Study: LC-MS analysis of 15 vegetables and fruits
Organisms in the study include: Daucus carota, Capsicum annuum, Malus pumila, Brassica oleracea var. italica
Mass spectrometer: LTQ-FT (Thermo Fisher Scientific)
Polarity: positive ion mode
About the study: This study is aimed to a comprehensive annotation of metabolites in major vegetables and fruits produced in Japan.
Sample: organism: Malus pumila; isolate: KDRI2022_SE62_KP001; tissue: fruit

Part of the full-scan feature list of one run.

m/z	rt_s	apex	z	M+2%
256.264	6266	5.0e4	-	-
297.289	6266	3.6e4	-	-
480.281	6270	3.8e4	-	-
613.691	6273	4.6e4	-	-
271.188	6281	5.4e4	-	-
542.317	6281	3.8e4	-	-
612.645	6285	8.0e4	-	-
772.594	6285	5.6e4	-	-
282.279	6296	4.1e5	-	-
694.496	6296	3.9e5	1	-
663.454	6296	1.6e5	1	-
594.564	6296	1.6e5	-	-
708.512	6296	1.1e5	1	-
664.455	6296	6.7e4	-	-
967.432	6296	5.2e4	-	-
962.238	6296	4.7e4	-	-
615.795	6300	4.2e4	-	-
